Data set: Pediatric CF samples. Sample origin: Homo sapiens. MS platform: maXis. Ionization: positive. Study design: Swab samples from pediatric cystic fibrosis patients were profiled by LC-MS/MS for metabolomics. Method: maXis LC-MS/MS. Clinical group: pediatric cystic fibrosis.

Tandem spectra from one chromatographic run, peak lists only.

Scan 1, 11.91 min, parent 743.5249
strong (>30%): 108.088 117.091 157.122 175.130 186.120 233.172 244.163 291.222 309.272 331.214 339.278 380.245 389.250 409.277 438.283 447.286 505.339 563.369 621.414 679.470 737.501 741.557 743.532
medium (5-30%): 99.080 115.075 166.124 251.191 267.168 273.186 292.219 429.288 467.298 497.326 525.346 680.462 740.630

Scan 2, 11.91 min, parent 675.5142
strong (>30%): 283.262 337.102 365.133 673.495 675.509
medium (5-30%): 109.102 167.104 209.113 227.198 284.260 307.257 325.273 333.163 334.169 359.218 366.139 389.230 396.363 417.279 451.260 563.383 672.500
weak (<5%): 95.051 158.961 181.110 183.109 217.123 247.132 262.229 295.152 301.182 377.307 387.265 388.263 418.056 459.373

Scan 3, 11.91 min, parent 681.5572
strong (>30%): 337.104 365.134 681.559
medium (5-30%): 283.267 285.265 338.105 361.237 366.135 367.139 399.208 401.235 679.550
weak (<5%): 110.071 127.062 131.089 133.103 135.118 151.112 159.114 194.118 200.152 217.155 227.199 261.184 262.256 280.167 305.199 309.249 329.246 333.239 345.242 374.242 383.209 395.256 397.285 665.635

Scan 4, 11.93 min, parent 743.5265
strong (>30%): 101.093 108.087 117.090 157.122 175.130 233.170 244.167 291.215 302.209 324.235 331.207 389.253 447.282 467.305 503.319 505.333 506.335 563.379 621.414 679.459 737.504 740.576 741.562
medium (5-30%): 186.122 273.187 302.711 309.227 309.280 395.362 409.257 438.290 525.346 554.877 583.877 616.470 739.605

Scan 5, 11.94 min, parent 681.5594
strong (>30%): 337.104 365.134 681.563
medium (5-30%): 283.263 338.108 366.141 397.271 399.214 679.545
weak (<5%): 111.078 125.096 139.077 139.102 175.108 181.125 197.135 207.099 216.142 219.136 227.198 250.249 263.166 263.236 284.260 287.196 298.275 338.161 345.244 359.221 369.231 383.214 396.249 401.225 427.272 613.471 678.506

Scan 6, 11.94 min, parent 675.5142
strong (>30%): 283.261 337.102 365.136 673.493 675.517
medium (5-30%): 123.041 183.135 242.127 269.246 284.261 284.281 325.273 359.214 389.222 391.243 563.400 607.464
weak (<5%): 90.977 119.141 121.101 185.128 243.135 251.168 261.101 263.167 295.166 307.260 309.280 333.165 359.308 361.198 361.239 388.251 522.337 626.514 672.520

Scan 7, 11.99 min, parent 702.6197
strong (>30%): 309.275 311.290 365.145
medium (5-30%): 90.981 123.116 133.085 138.096 153.089 158.964 163.075 165.125 177.102 183.114 193.122 213.129 265.253 277.279 309.323 310.284 361.233 361.305 391.241 397.316 401.228 417.285 419.244 420.883 543.388 631.501 642.486 648.123 648.436 649.105 699.540 700.500 700.572

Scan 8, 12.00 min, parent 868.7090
strong (>30%): 255.231 866.676 868.707
medium (5-30%): 111.078 135.113 153.135 161.134 187.141 188.149 207.114 217.121 222.124 229.164 255.196 256.232 265.173 285.276 299.279 309.280 371.227 372.286 373.284 387.297 389.184 413.305 528.341 531.362 539.414 567.481 731.533 864.692 865.583 865.630 865.697 866.443 866.623

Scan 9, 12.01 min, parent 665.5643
strong (>30%): 663.550 665.565
medium (5-30%): 115.071 197.110 226.954 267.153 293.177 311.193 312.299 325.195 365.135 385.239 411.263 447.293 503.317 525.358 583.399
weak (<5%): 81.069 111.071 125.059 157.120 173.130 191.106 204.152 255.155 257.014 349.240 369.235 381.304 383.214 387.230 497.829 554.873 561.357 616.482 663.450

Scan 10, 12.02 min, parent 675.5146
strong (>30%): 283.264 337.103 365.133 673.500 675.518
medium (5-30%): 100.110 109.100 127.074 133.098 141.098 177.086 233.173 243.095 259.134 284.261 301.177 309.271 325.212 325.266 333.161 345.203 359.220 366.152 375.306 389.228 390.221 401.329 403.246 433.253 451.262 563.395 629.468 672.486
weak (<5%): 172.981 468.011 536.421

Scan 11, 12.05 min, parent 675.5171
strong (>30%): 283.260 365.133 675.518
medium (5-30%): 139.137 283.147 301.177 307.257 325.275 333.169 337.103 563.390 673.500
weak (<5%): 127.069 157.122 171.113 185.129 200.956 205.075 207.132 245.939 308.266 309.278 311.293 317.117 335.176 337.175 359.223 389.238 390.228 395.268 418.270 438.369 564.397 565.393 643.495 672.488

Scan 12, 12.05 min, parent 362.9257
strong (>30%): 90.976 105.034 163.075 243.100
medium (5-30%): 106.032 135.092 142.095 147.050 156.948 157.101 158.968 163.109 164.079 165.078 171.114 198.108 199.137

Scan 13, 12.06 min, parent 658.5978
strong (>30%): 309.277 310.278 311.293
medium (5-30%): 83.087 95.090 97.098 115.072 149.093 235.208 245.219 251.118 267.129 309.349 312.294 315.163 317.153 317.171 345.202 345.310 346.207 347.217 359.217 375.253 379.257 387.234 390.273 402.269 452.287 496.326 545.414 583.412 602.521 642.771 655.443 655.523 656.480

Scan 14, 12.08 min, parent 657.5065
strong (>30%): 309.276
medium (5-30%): 79.056 87.041 90.975 117.091 148.118 153.094 159.140 173.139 175.167 179.113 193.167 203.187 215.180 247.134 259.244 283.271 310.280 311.292 312.274 319.187 345.202 345.236 347.217 373.208 373.236 374.226 417.326 445.787 502.318 505.332 543.457 592.460 654.570 655.490 657.505

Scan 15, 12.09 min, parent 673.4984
strong (>30%): 283.258 673.496
medium (5-30%): 134.101 135.113 177.108 186.102 191.104 199.128 221.112 263.123 281.235 307.258 309.274 319.183 325.281 331.153 333.165 335.189 357.354 361.196 361.236 365.138 387.205 387.252 389.223 390.267 419.444 525.372 600.500 648.106 648.312 648.433 654.009 670.588 671.477 671.523

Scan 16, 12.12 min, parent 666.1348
strong (>30%): 117.090 447.297 663.550 664.551
medium (5-30%): 99.080 115.075 157.125 173.117 186.119 215.141 233.173 255.154 273.187 291.215 305.878 365.136 366.138 387.229 389.242 390.255 407.298 409.762 439.283 445.277 448.281 503.316 505.338 512.428 561.362 562.355 563.376 619.407 621.410 634.511 662.507 663.474

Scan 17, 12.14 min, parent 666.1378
strong (>30%): 117.092 175.134 233.173 325.199 365.134 389.252 447.291 505.329 563.372 663.552 664.554
medium (5-30%): 99.078 115.075 157.120 185.117 186.117 215.142 244.172 251.183 291.215 331.203 371.234 387.231 435.819 438.294 445.274 448.291 467.306 496.327 511.416 525.369 526.348 561.357 619.396 621.414 622.427

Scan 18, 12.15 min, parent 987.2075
strong (>30%): 157.122 175.132 215.163 233.173 985.230 987.201
medium (5-30%): 99.084 117.094 206.139 215.146 273.189 291.214 300.234 303.216 309.225 328.742 349.262 367.267 389.255 407.308 429.290 447.301 465.341 487.323 505.340 505.380 639.493 679.457 735.486 737.517 792.590 795.555 983.705 984.222 984.721 985.663

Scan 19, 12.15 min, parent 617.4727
strong (>30%): 261.152 277.142 303.197 305.166 309.276 311.297 617.470
medium (5-30%): 85.104 135.116 147.118 149.133 159.115 179.175 201.165 211.077 217.124 233.117 236.132 261.238 275.129 275.156 289.170 302.177 303.157 306.175 310.280 313.309 319.180 329.207 331.221 333.205 357.234 366.236 395.364 615.385 615.469

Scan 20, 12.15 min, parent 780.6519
strong (>30%): 255.231
medium (5-30%): 135.115 242.196 256.234 283.263 284.268 297.277 298.283 309.276 554.365 554.444 777.533 777.602 778.594 780.650
weak (<5%): 105.072 111.084 139.110 151.112 157.122 165.081 165.167 173.152 207.100 217.117 227.095 250.265 280.963 339.179 343.286 389.250 423.359 427.284 495.285 495.323 513.862

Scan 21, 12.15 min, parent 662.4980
strong (>30%): 117.092 157.123 175.135 233.176 291.217 309.277 311.294 389.249 447.293 505.334 621.419
medium (5-30%): 105.066 115.075 185.118 186.124 309.229 310.281 312.298 337.110 380.741 398.278 418.296 437.280 438.290 438.803 445.274 465.341 500.374 561.378 563.382 601.378 619.404 659.515 659.550 660.501 660.583

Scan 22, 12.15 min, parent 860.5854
strong (>30%): 792.595 793.599
medium (5-30%): 109.077 123.077 151.122 157.105 175.131 216.168 223.129 261.223 270.198 307.254 362.262 365.133 366.136 409.763 425.379 438.290 446.343 505.330 525.853 543.438 550.430 612.414 676.541 719.568 738.508 792.788 794.601 795.536 795.603 801.589 814.575 856.634 857.657 858.610

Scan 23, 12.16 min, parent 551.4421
strong (>30%): 295.200 549.479
medium (5-30%): 82.024 90.975 95.084 105.061 109.067 125.061 127.076 133.981 135.121 147.113 159.116 166.915 187.135 189.170 215.184 254.280 271.166 296.207 366.133 413.232 549.522
weak (<5%): 337.096

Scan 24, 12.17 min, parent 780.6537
strong (>30%): 255.231
medium (5-30%): 133.087 146.979 157.127 171.142 175.149 183.102 183.212 195.139 204.152 226.952 239.139 241.188 256.232 274.882 283.260 297.289 315.286 319.223 328.202 339.321 380.252 390.277 437.336 464.326 527.331 543.380 569.462 612.429 713.510 777.562 778.603 780.648
weak (<5%): 153.088 494.336 641.448

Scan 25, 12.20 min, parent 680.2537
strong (>30%): 337.105 365.133
medium (5-30%): 283.260 284.264 338.108 366.141 397.269
weak (<5%): 89.062 115.082 121.103 135.116 141.129 147.114 151.115 165.087 176.181 201.157 282.278 298.268 327.231 337.018 337.150 337.937 339.119 342.221 345.246 367.144 395.258 395.295 398.275 399.220 430.253 664.625 665.623 676.526 677.481

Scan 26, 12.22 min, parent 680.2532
strong (>30%): 337.104 365.133
medium (5-30%): 283.259 338.108 366.139 397.270
weak (<5%): 97.100 151.110 152.114 175.148 183.116 189.105 199.146 226.947 243.101 247.097 247.165 247.241 266.251 267.155 323.216 339.119 341.216 365.059 369.238 385.234 395.250 398.267 399.226 399.322 439.318 548.376 664.621 665.621 677.481 678.494

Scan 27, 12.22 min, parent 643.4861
strong (>30%): 317.171 643.486
medium (5-30%): 117.091 135.085 157.108 217.121 233.171 234.119 249.121 259.035 283.262 287.155 309.277 313.197 318.174 319.187 330.211 337.120 338.105 339.113 339.324 359.220 371.246 380.243 389.168 389.244 410.760 447.290 463.391 472.269 497.333 505.333 563.371 621.423 640.513 641.470

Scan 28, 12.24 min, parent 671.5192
strong (>30%): 281.135 387.251 667.787 668.125 668.459 671.513
medium (5-30%): 101.057 109.099 119.089 123.036 145.068 165.090 263.124 275.155 277.229 281.257 293.176 308.260 309.275 329.239 338.296 345.201 359.226 365.134 385.230 388.258 389.228 391.250 409.291 595.465 602.502 602.532 604.515 667.158 668.785 669.509

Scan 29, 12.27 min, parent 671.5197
strong (>30%): 281.135 387.249 667.785 668.123 668.451 668.792 671.520
medium (5-30%): 109.100 121.059 153.121 230.122 235.131 255.227 263.124 275.141 282.140 285.253 309.276 329.242 330.248 333.168 345.204 356.219 359.220 365.137 385.232 388.253 389.225 439.785 474.292 602.503 603.513 667.447 669.121 669.454 669.512

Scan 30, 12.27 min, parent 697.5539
strong (>30%): 697.556
medium (5-30%): 109.099 149.122 164.006 175.113 179.104 185.101 193.133 199.143 207.113 212.208 233.160 255.232 256.233 261.140 361.241 362.248 369.162 385.193 387.202 387.252 388.259 397.258 401.227 415.284 479.402 631.463 632.461 677.115 694.544 695.540 695.587
weak (<5%): 187.142 226.957 244.171 383.211

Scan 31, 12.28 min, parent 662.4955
strong (>30%): 117.091 157.120 175.132 186.123 233.174 291.217 311.292 389.252 447.294 505.335 563.374 621.415
medium (5-30%): 99.080 166.127 195.150 215.160 231.160 244.165 273.192 309.285 310.283 331.211 349.261 351.224 380.243 387.234 409.265 425.312 438.284 467.301 503.312 506.339 525.348 564.381 622.424 659.525

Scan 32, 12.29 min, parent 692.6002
strong (>30%): 255.231
medium (5-30%): 121.077 133.087 149.134 171.097 175.111 180.108 195.970 207.139 211.141 211.213 217.121 247.169 256.235 261.187 283.261 297.274 311.302 314.292 323.143 377.274 383.210 386.724 404.241 411.246 411.368 421.283 451.294 493.674 631.475 667.459 667.779 668.125 672.491 689.511 690.577

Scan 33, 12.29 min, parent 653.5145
strong (>30%): 337.102
medium (5-30%): 338.105 369.235 651.550
weak (<5%): 115.081 117.091 123.117 135.004 151.109 161.093 164.126 167.112 216.926 247.095 255.224 263.123 283.261 295.212 297.257 315.147 331.219 339.109 342.314 343.228 356.330 366.141 371.257 397.273 435.948 475.377 503.330 587.458 588.410 591.368 637.579 640.424

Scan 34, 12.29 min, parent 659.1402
strong (>30%): 175.132 233.173 309.275 311.293 657.509
medium (5-30%): 115.075 117.090 157.122 158.125 166.124 186.121 197.114 234.176 310.229 310.283 325.261 350.260 361.232 367.268 383.358 389.247 407.296 425.315 447.287 482.374 496.330 497.328 503.315 505.337 541.399 563.373 564.370 587.457 613.461 622.408 656.544

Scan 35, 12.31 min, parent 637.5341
strong (>30%): 637.533
medium (5-30%): 149.095 195.109 226.948 283.263 284.265 325.198 337.103 366.139 379.250 635.520
weak (<5%): 80.951 121.102 144.089 147.113 158.962 179.069 186.125 218.028 219.059 230.984 239.983 253.186 261.148 267.120 270.230 281.273 321.908 327.185 327.224 327.342 351.223 372.230 380.259 389.176 547.402

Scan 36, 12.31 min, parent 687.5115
strong (>30%): 403.245 685.531 687.513
medium (5-30%): 91.053 108.060 109.067 147.081 161.093 217.155 226.963 231.945 235.237 249.143 282.277 283.269 309.919 310.262 311.289 319.223 345.201 361.234 375.226 377.230 386.239 401.227 404.265 405.249 413.373 511.404 667.646 667.782 668.124 668.487 684.529 685.424 685.492

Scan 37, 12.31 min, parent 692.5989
strong (>30%): 255.230
medium (5-30%): 95.086 109.064 123.122 171.113 177.111 187.146 195.107 203.067 229.149 247.160 249.150 253.139 256.234 256.298 283.084 283.261 284.253 297.274 309.270 311.300 352.213 383.249 395.281 405.249 409.765 411.242 413.322 437.351 666.780 667.466 667.785 668.453 689.531 690.526 692.595

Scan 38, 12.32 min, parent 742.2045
strong (>30%): 117.086 157.122 233.174 265.849 407.298 411.356 438.280 465.349 505.328 563.364 738.613 739.539 739.589 740.529 740.587
medium (5-30%): 147.118 226.953 247.828 317.889 341.276 343.218 397.384 398.382 409.763 427.294 440.954 488.312 524.336 564.397 574.364 608.916 611.924 679.478 737.483 738.507 739.776

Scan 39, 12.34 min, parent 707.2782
strong (>30%): 365.134
medium (5-30%): 119.082 209.114 226.949 361.239 366.138 391.246 411.236 705.498
weak (<5%): 125.055 132.986 139.074 153.090 159.117 187.143 211.137 219.179 243.140 267.155 277.173 295.258 299.061 336.929 337.106 367.141 377.257 397.273 399.212 408.323 411.363 455.311 572.510 637.473 699.969 704.602 705.581

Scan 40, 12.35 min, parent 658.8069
strong (>30%): 175.134 233.176 309.277
medium (5-30%): 87.045 101.097 115.073 117.089 157.121 166.127 206.138 234.179 291.216 298.723 311.293 331.222 342.219 343.217 349.262 351.225 367.270 373.242 389.243 409.270 420.884 447.290 505.329 562.368 563.371 564.383 590.554 616.468 621.414 622.425 655.496 656.431 656.491
